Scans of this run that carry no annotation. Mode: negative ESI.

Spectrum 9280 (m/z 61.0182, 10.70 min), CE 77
61.018 (100)

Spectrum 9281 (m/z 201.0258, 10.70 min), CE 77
59.014 (100), 59.942 (3), 157.036 (8), 201.027 (6)

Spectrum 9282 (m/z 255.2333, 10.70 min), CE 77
154.948 (6), 255.233 (100)

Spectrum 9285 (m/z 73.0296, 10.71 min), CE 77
53.842 (7), 73.030 (100)

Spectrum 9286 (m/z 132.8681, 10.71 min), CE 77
43.333 (3), 48.325 (4), 60.917 (3), 108.489 (3), 132.868 (100)

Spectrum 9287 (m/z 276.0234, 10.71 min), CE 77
168.206 (22), 168.994 (100), 171.010 (69), 185.025 (42), 187.006 (18), 197.001 (36), 229.014 (44)

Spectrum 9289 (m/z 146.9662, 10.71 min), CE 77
45.994 (5), 61.988 (100)

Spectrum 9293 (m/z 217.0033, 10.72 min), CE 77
59.014 (100), 174.993 (24), 201.259 (6), 217.003 (9)

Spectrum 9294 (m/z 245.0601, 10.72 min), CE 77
57.005 (17), 61.989 (41), 157.200 (19), 160.083 (100), 187.057 (21)

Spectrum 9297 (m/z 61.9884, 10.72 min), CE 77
45.994 (6), 61.988 (100)

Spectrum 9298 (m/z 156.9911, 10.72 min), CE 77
57.989 (6), 59.014 (100)

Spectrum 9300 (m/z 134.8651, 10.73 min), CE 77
75.009 (4), 99.926 (14), 134.866 (100)

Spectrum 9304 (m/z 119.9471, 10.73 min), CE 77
58.786 (10), 61.989 (100), 95.562 (9), 105.156 (10)

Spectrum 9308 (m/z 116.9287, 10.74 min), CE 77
59.014 (3), 71.050 (3), 99.926 (40), 116.929 (100)

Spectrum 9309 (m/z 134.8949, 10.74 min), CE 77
55.555 (3), 56.391 (3), 60.399 (3), 71.373 (3), 99.926 (12), 134.895 (100)

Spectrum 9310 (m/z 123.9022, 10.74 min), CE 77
44.238 (5), 62.996 (5), 96.812 (6), 123.902 (100)

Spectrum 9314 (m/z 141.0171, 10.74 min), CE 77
59.014 (100)

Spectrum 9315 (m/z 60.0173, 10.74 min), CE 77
60.017 (100)

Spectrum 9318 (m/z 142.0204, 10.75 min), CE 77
52.527 (11), 59.014 (90), 60.017 (100), 69.687 (10), 95.334 (14)

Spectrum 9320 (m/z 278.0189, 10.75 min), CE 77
111.182 (51), 154.312 (49), 170.990 (62), 173.004 (100)

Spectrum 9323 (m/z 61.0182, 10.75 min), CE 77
61.018 (100)

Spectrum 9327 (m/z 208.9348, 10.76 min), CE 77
47.111 (100), 57.469 (84), 66.178 (85), 70.175 (84), 89.734 (88), 123.278 (83), 165.425 (96)

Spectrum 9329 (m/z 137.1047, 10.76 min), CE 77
44.981 (14), 74.887 (12), 76.970 (11), 99.926 (19), 137.105 (100)

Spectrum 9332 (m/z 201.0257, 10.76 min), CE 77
59.014 (100), 66.930 (3), 99.009 (3), 157.036 (7), 201.026 (8)

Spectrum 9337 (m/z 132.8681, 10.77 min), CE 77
63.650 (4), 132.868 (100)

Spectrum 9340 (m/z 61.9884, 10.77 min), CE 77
45.994 (7), 61.988 (100)

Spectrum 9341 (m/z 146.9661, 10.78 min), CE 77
45.994 (5), 61.988 (100)

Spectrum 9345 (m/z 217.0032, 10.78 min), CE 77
59.014 (100), 96.997 (6), 101.972 (6), 174.993 (27)

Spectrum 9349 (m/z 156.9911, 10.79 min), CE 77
54.997 (4), 57.898 (4), 59.014 (100), 117.969 (4)

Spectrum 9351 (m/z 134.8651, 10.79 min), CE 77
75.038 (3), 99.926 (17), 134.866 (100)

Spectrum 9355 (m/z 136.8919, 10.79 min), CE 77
99.926 (13), 136.892 (100)

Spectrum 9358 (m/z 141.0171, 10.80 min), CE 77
59.014 (100)

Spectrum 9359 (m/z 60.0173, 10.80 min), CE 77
60.017 (100)

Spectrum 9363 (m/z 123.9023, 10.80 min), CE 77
85.927 (5), 90.945 (5), 123.902 (100)

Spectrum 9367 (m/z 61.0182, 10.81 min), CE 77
61.018 (100)

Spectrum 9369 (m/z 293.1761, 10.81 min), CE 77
56.033 (11), 171.861 (10), 220.147 (65), 221.155 (100), 236.107 (57), 274.881 (11)

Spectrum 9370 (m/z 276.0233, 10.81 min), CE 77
111.949 (22), 168.994 (100), 171.009 (65), 178.089 (16), 185.025 (46), 187.002 (23), 197.000 (38), 229.015 (39)

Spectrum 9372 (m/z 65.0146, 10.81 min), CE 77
41.468 (7), 65.015 (100)

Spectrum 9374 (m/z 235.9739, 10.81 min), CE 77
59.014 (100), 74.730 (17), 161.803 (18), 216.927 (16)

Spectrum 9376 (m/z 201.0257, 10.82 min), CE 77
59.014 (100), 85.965 (2), 157.036 (7), 201.026 (11)

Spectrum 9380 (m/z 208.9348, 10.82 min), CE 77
117.316 (94), 168.509 (95), 174.720 (100)

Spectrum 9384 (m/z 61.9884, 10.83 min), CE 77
45.994 (7), 61.988 (100)

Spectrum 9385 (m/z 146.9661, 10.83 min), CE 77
45.994 (4), 61.988 (100)

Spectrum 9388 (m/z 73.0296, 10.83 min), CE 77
72.993 (6), 73.030 (100), 73.332 (6)

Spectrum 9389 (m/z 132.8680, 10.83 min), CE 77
43.968 (3), 67.078 (3), 73.990 (4), 120.127 (4), 132.868 (100)

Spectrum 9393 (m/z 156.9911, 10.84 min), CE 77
43.583 (6), 48.462 (6), 49.506 (6), 59.014 (100), 90.254 (5)

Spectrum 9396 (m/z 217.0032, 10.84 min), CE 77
59.014 (100), 60.182 (6), 106.180 (7), 107.573 (6), 122.696 (8), 174.993 (28), 217.002 (14)

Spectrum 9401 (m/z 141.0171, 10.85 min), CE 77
59.014 (100)

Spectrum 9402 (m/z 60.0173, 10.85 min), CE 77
60.017 (100)

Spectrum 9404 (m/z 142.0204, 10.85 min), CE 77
52.029 (11), 59.014 (100), 60.017 (88), 89.027 (10), 125.940 (11)

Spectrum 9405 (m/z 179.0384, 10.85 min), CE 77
58.045 (92), 61.305 (93), 74.044 (94), 157.757 (100)

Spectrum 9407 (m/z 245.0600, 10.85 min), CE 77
61.988 (43), 109.901 (20), 143.129 (21), 154.161 (23), 160.082 (100)

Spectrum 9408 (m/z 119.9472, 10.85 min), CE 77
45.951 (10), 61.989 (100), 119.949 (12)

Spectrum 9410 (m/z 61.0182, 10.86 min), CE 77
61.018 (100)

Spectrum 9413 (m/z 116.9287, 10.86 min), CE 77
58.306 (2), 81.405 (2), 83.724 (2), 99.926 (34), 116.929 (100)

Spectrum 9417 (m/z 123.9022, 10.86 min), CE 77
60.385 (5), 64.531 (5), 123.902 (100)

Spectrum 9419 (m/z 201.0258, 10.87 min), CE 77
59.014 (100), 113.923 (3), 157.036 (6), 201.026 (9)

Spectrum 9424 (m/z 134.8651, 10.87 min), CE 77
60.070 (4), 66.061 (3), 71.956 (4), 89.111 (4), 99.926 (27), 116.114 (4), 134.866 (100)

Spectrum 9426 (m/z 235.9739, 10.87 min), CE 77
59.014 (100), 81.060 (15), 139.472 (16)

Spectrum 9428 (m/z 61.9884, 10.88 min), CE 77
45.994 (7), 61.988 (100)

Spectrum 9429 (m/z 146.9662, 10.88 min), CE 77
45.994 (5), 61.988 (100)

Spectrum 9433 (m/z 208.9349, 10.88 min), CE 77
55.653 (100), 97.743 (97), 173.441 (92)

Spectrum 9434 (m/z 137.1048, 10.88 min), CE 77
44.064 (14), 56.997 (15), 99.926 (19), 137.104 (100)

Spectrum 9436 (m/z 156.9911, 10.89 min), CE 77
59.014 (100), 65.038 (4), 85.100 (4)

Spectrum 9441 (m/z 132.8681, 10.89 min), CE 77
104.101 (4), 129.101 (4), 132.868 (100)

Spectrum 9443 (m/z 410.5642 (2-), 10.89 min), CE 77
89.535 (61), 128.973 (68), 134.048 (100), 141.799 (74)

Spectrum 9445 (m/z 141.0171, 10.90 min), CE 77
59.014 (100)

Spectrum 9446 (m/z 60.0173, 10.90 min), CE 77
60.017 (100)

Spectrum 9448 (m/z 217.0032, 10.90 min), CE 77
59.014 (100), 65.948 (8), 68.096 (7), 174.993 (38)

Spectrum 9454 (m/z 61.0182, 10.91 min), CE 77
61.018 (100)

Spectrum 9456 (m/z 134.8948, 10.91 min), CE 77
60.953 (2), 99.926 (10), 134.895 (100)

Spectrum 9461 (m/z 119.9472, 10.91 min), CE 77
41.896 (9), 47.661 (9), 52.446 (9), 53.173 (8), 60.287 (11), 60.430 (8), 61.988 (100), 63.336 (8), 80.749 (8), 81.800 (8)

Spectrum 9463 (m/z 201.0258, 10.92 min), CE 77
52.912 (2), 59.014 (100), 96.957 (2), 157.036 (7), 201.027 (10)

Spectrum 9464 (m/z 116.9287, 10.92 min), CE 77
83.808 (2), 87.793 (2), 94.312 (2), 99.926 (31), 116.929 (100)

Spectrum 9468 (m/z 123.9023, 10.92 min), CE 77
47.929 (4), 94.030 (5), 105.913 (5), 123.902 (100)

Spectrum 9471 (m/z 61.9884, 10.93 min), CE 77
45.994 (7), 61.988 (100)

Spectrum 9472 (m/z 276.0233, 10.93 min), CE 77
77.894 (22), 112.957 (28), 168.993 (100), 171.009 (91), 180.995 (28), 185.024 (43), 196.999 (30), 226.999 (29), 229.015 (41)

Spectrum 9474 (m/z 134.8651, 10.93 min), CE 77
49.864 (3), 51.746 (3), 71.219 (3), 75.681 (3), 99.926 (21), 134.866 (100)

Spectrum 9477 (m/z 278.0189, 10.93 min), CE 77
170.989 (100), 173.004 (52), 198.995 (42), 233.180 (38)

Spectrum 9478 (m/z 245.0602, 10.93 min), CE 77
61.989 (47), 98.063 (29), 129.104 (78), 156.043 (24), 160.083 (100), 189.809 (24)

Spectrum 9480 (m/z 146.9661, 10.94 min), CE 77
45.993 (3), 61.988 (100)

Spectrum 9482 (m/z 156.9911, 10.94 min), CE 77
59.014 (100), 75.877 (5), 136.949 (5)

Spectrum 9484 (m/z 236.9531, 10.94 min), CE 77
59.014 (5), 87.009 (8), 99.926 (25), 100.934 (5), 116.929 (100)

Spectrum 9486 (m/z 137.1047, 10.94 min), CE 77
94.981 (13), 99.926 (33), 137.105 (100)

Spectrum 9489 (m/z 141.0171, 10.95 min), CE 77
59.014 (100)

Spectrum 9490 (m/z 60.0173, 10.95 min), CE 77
60.017 (100)

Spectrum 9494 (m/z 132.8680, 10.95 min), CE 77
64.001 (3), 77.275 (3), 79.285 (3), 90.586 (3), 132.868 (100)

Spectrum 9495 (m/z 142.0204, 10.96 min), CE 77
52.375 (16), 52.378 (13), 59.014 (100), 60.017 (95), 83.987 (13)

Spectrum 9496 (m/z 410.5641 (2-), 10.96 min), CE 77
105.485 (96), 193.509 (88), 486.257 (96), 512.520 (100)

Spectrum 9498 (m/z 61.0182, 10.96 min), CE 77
61.018 (100)

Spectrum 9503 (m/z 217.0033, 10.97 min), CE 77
59.014 (100), 115.908 (7), 138.890 (7), 174.993 (37), 217.003 (7)

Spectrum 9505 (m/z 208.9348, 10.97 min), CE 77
65.514 (100), 81.615 (78), 185.817 (85), 193.112 (83)

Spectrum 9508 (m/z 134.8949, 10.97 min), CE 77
45.368 (2), 61.233 (2), 99.926 (14), 134.895 (100)

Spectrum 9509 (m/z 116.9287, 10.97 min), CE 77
56.053 (2), 73.030 (2), 85.992 (2), 99.926 (34), 116.929 (100)

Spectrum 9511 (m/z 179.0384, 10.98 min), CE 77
61.847 (88), 62.472 (81), 64.404 (95), 66.645 (83), 91.346 (100), 102.356 (89), 166.601 (95)

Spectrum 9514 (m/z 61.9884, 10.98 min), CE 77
45.994 (7), 61.988 (100)

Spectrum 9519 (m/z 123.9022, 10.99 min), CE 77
40.936 (5), 41.015 (4), 45.984 (5), 117.083 (5), 123.902 (100)

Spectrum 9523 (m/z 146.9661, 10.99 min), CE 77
45.993 (4), 61.988 (100)

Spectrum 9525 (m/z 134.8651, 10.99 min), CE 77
49.911 (3), 99.926 (24), 134.866 (100)

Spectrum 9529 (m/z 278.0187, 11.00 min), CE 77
55.419 (58), 64.002 (58), 133.689 (65), 170.989 (100), 173.005 (82), 216.489 (67)

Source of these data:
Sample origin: Escherichia coli
Instrument: Thermo Orbitrap Exploris 240
Preparation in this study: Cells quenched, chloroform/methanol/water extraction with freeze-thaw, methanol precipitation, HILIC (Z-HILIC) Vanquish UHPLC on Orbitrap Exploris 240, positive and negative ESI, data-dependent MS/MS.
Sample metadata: material: bacterial cell pellet; strain: clinical isolate; time: 0 h; treatment: untreated growth control
Dataset: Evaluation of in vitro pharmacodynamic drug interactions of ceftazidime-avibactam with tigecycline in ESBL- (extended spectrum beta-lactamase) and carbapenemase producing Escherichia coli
